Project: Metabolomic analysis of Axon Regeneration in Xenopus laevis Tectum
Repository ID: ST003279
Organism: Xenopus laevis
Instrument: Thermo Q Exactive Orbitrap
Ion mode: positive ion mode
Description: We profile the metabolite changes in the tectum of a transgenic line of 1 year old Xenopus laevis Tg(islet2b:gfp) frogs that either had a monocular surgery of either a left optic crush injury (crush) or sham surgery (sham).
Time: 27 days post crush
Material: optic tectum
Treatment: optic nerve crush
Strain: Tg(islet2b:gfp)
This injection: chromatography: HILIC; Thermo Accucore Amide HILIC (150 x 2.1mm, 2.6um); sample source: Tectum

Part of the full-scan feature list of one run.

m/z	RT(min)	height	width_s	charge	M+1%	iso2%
228.2679	13.92	5.0e5	3	-	-	-
365.1560	13.92	4.9e5	5	-	-	-
294.2781	13.92	4.9e5	3	-	-	-
371.0910	13.92	4.8e5	5	-	-	-
348.3248	13.92	4.8e5	5	-	-	-
331.2079	13.92	4.8e5	3	-	-	-
200.2003	13.92	4.7e5	6	-	-	-
121.0161	13.92	4.7e5	5	-	-	-
233.2005	13.92	4.7e5	5	-	-	-
321.1299	13.92	4.6e5	5	-	-	-
509.2858	13.92	4.6e5	5	-	-	-
625.3904	13.92	4.6e5	5	-	-	-
202.1796	13.92	4.4e5	4	-	-	-
336.2732	13.92	4.4e5	3	-	-	-
308.2421	13.92	4.3e5	4	1	21	-
122.0963	13.92	4.3e5	3	-	-	-
296.2422	13.92	4.2e5	5	1	23	-
326.3770	13.92	4.1e5	5	-	-	-
250.2004	13.92	4.1e5	3	-	-	-
453.2078	13.92	4.1e5	5	-	-	-
729.4166	13.92	4.1e5	5	-	-	-
169.1694	13.92	4.1e5	5	-	-	-
228.2315	13.92	4.0e5	5	-	-	-
344.2266	13.92	4.0e5	5	-	-	-
123.0790	13.92	4.0e5	3	-	-	-
214.2158	13.92	3.9e5	7	-	-	-
127.1228	13.92	3.9e5	3	-	-	-
409.1820	13.92	3.9e5	3	-	-	-
126.1275	13.92	3.8e5	3	-	-	-
144.1379	13.92	3.8e5	5	-	-	-
233.0779	13.92	3.7e5	4	-	-	-
272.2938	13.92	3.7e5	8	-	-	-
115.1230	13.92	3.6e5	3	-	-	-
328.3198	13.92	3.5e5	6	-	-	-
97.0762	13.92	3.5e5	4	-	-	-
342.1007	13.92	3.5e5	5	-	-	-
669.4159	13.92	3.5e5	5	-	-	-
368.4239	13.92	3.4e5	5	-	-	-
374.3405	13.92	3.4e5	6	-	-	-
708.4871	13.92	3.3e5	5	1	48	-
437.2344	13.92	3.3e5	7	-	-	-
310.2728	13.92	3.2e5	5	-	-	-
425.2856	13.92	3.2e5	5	-	-	-
150.1273	13.92	3.2e5	5	-	-	-
388.2527	13.92	3.1e5	5	-	-	-
270.3145	13.92	3.1e5	7	-	-	-
268.2108	13.92	3.1e5	5	-	-	-
101.1075	13.92	3.0e5	3	-	-	-
713.4422	13.92	3.0e5	7	-	-	-
117.1022	13.92	2.9e5	5	-	-	-
242.2834	13.92	2.9e5	7	-	-	-
481.2603	13.92	2.9e5	5	-	-	-
136.1117	13.92	2.9e5	7	-	-	-
320.2934	13.92	2.8e5	5	-	-	-
587.2726	13.92	2.7e5	5	-	-	-
132.0029	13.92	2.7e5	5	-	-	-
205.1904	13.92	2.7e5	3	-	-	-
405.2597	13.92	2.7e5	5	-	-	-
488.3566	13.92	2.7e5	3	-	-	-
108.0808	13.92	2.7e5	4	-	-	-
160.1327	13.92	2.7e5	7	-	-	-
173.0780	13.92	2.6e5	3	-	-	-
116.1433	13.92	2.6e5	4	-	-	-
212.1486	13.92	2.5e5	5	-	-	-
773.4418	13.92	2.5e5	5	-	-	-
368.3511	13.92	2.5e5	7	-	-	-
251.1845	13.92	2.5e5	5	-	-	-
277.1040	13.92	2.4e5	5	-	-	-
222.1693	13.92	2.4e5	6	-	-	-
268.2626	13.92	2.4e5	5	-	-	-
444.3302	13.92	2.3e5	7	-	-	-
81.9882	13.92	2.3e5	3	-	-	-
120.0806	13.92	2.3e5	5	-	-	-
432.2786	13.92	2.3e5	7	-	-	-
752.5130	13.92	2.2e5	8	-	-	-
128.1432	13.92	2.2e5	5	-	-	-
94.0653	13.92	2.2e5	6	-	-	-
178.1220	13.92	2.2e5	5	-	-	-
340.3199	13.92	2.2e5	7	-	-	-
289.1402	13.92	2.2e5	5	-	-	-
479.0943	13.92	2.2e5	5	-	-	-
495.0885	13.92	2.1e5	5	-	-	-
465.2598	13.92	2.1e5	5	-	-	-
242.9247	13.92	2.1e5	5	-	-	-
497.2340	13.92	2.1e5	5	-	-	-
387.0858	13.92	2.1e5	8	-	-	-
472.3618	13.92	2.0e5	7	-	-	-
142.1587	13.92	2.0e5	5	-	-	-
271.1506	13.92	2.0e5	7	-	-	-
380.2124	13.92	1.9e5	6	-	-	-
350.1653	13.92	1.9e5	6	-	-	-
391.1921	13.92	1.9e5	8	-	-	-
631.2992	13.92	1.9e5	6	-	-	-
227.1246	13.92	1.8e5	5	-	-	-
543.2463	13.92	1.8e5	8	-	-	-
193.1807	13.92	1.8e5	6	-	-	-
155.1538	13.92	1.8e5	6	-	-	-
294.9380	13.92	1.8e5	5	-	-	-
362.9249	13.92	1.7e5	6	-	-	-
121.9743	13.92	1.7e5	5	-	-	-
316.3198	13.92	1.6e5	5	-	-	-
156.0417	13.92	1.6e5	7	-	-	-
183.1487	13.92	1.6e5	5	-	-	-
169.1330	13.92	1.6e5	5	-	-	-
328.2318	13.92	1.6e5	8	-	-	-
389.1762	13.92	1.6e5	6	-	-	-
315.1768	13.92	1.5e5	5	-	-	-
210.1329	13.92	1.5e5	5	-	-	-
106.0652	13.92	1.5e5	5	-	-	-
106.0863	13.97	1.5e5	6	-	-	-
105.0423	13.99	7.3e5	4	-	-	-
102.0912	14.06	1.0e6	3	-	-	-
130.1587	14.08	1.2e6	4	1	9	-
116.1069	14.08	1.2e6	4	-	-	-
139.1225	14.08	1.2e6	4	-	-	-
346.3090	14.08	1.1e6	4	1	22	-
97.0762	14.08	1.1e6	4	-	-	-
277.1130	14.08	1.1e6	4	-	-	-
144.9817	14.08	9.6e5	4	-	-	-
255.1556	14.08	9.5e5	4	-	-	-
106.0457	14.08	9.0e5	4	-	-	-
270.2780	14.08	8.8e5	4	-	-	-
89.1157	14.08	8.7e5	4	-	-	-
597.3376	14.08	8.4e5	4	1	35	-
196.2053	14.08	8.4e5	4	1	12	-
349.1818	14.08	8.0e5	4	-	-	-
493.3115	14.08	7.9e5	4	1	27	-
81.0451	14.08	7.9e5	4	-	-	-
155.1439	14.08	7.8e5	4	-	-	-
119.1177	14.08	7.8e5	4	-	-	-
553.3116	14.08	7.6e5	4	1	29	-
123.0789	14.08	7.5e5	4	-	-	-
641.3638	14.08	7.4e5	4	1	28	-
318.2778	14.08	7.4e5	4	1	17	21
576.4083	14.08	7.4e5	4	1	26	-
101.1075	14.08	7.3e5	4	-	-	-
280.2987	14.08	7.2e5	4	1	19	-
537.3376	14.08	7.2e5	4	-	-	-
114.1276	14.08	7.1e5	4	-	-	-
182.1897	14.08	7.0e5	4	-	-	-
342.3352	14.08	6.9e5	4	1	26	-
193.1329	14.08	6.6e5	4	-	-	-
254.2832	14.08	6.5e5	4	-	-	-
620.4344	14.08	6.5e5	4	1	37	-
226.9505	14.08	6.3e5	4	-	-	-
330.3141	14.08	6.1e5	4	1	27	-
141.1381	14.08	6.1e5	4	-	-	-
532.3821	14.08	6.0e5	4	1	30	-
158.1534	14.08	6.0e5	4	-	-	-
302.2829	14.08	5.9e5	4	-	-	-
314.3040	14.08	5.8e5	4	-	-	-
365.1558	14.08	5.8e5	4	-	-	-
581.3637	14.08	5.5e5	4	-	-	-
318.2909	14.08	5.4e5	4	1	26	50
172.1689	14.08	5.3e5	4	-	-	-
393.2077	14.08	5.2e5	4	-	-	-
685.3898	14.08	5.1e5	4	1	42	-
240.1795	14.08	5.0e5	4	-	-	-
81.9882	14.08	4.9e5	4	-	-	-
331.2077	14.08	4.9e5	4	-	-	-
108.0807	14.08	4.9e5	4	-	-	-
625.3899	14.08	4.8e5	4	-	-	-
146.9798	14.08	4.8e5	4	-	-	-
409.1818	14.08	4.7e5	4	-	-	-
116.1433	14.08	4.7e5	4	-	-	-
371.0907	14.08	4.7e5	4	-	-	-
126.1275	14.08	4.7e5	4	-	-	-
708.4865	14.08	4.6e5	4	1	29	-
449.2854	14.08	4.6e5	6	-	-	-
228.2313	14.08	4.5e5	4	-	-	-
94.0653	14.08	4.5e5	5	-	-	-
202.1793	14.08	4.5e5	4	-	-	-
348.3247	14.08	4.5e5	4	-	-	-
664.4601	14.08	4.4e5	4	1	33	-
228.2678	14.08	4.4e5	4	-	-	-
186.1846	14.08	4.4e5	4	-	-	-
127.1227	14.08	4.2e5	4	-	-	-
509.2856	14.08	4.2e5	4	-	-	-
294.2780	14.08	4.2e5	4	-	-	-
321.1297	14.08	4.2e5	5	1	34	-
200.2001	14.08	4.1e5	4	-	-	-
326.3767	14.08	4.1e5	4	-	-	-
144.1378	14.08	4.1e5	5	-	-	-
368.4236	14.08	4.0e5	4	-	-	-
344.2265	14.08	4.0e5	4	-	-	-
308.2418	14.08	4.0e5	4	-	-	-
118.0861	14.08	3.9e5	4	-	-	-
106.0863	14.08	3.9e5	4	-	-	-
122.0962	14.08	3.9e5	4	-	-	-
453.2077	14.08	3.8e5	4	-	-	-
214.2157	14.08	3.8e5	4	-	-	-
222.1691	14.08	3.7e5	4	-	-	-
74.0717	14.08	3.7e5	4	-	-	-
296.2420	14.08	3.5e5	5	-	-	-
488.3561	14.08	3.5e5	4	-	-	-
169.1693	14.08	3.4e5	5	-	-	-
272.2936	14.08	3.3e5	5	-	-	-
270.3143	14.08	3.3e5	4	-	-	-
233.2003	14.08	3.3e5	4	-	-	-
437.2341	14.08	3.3e5	4	-	-	-
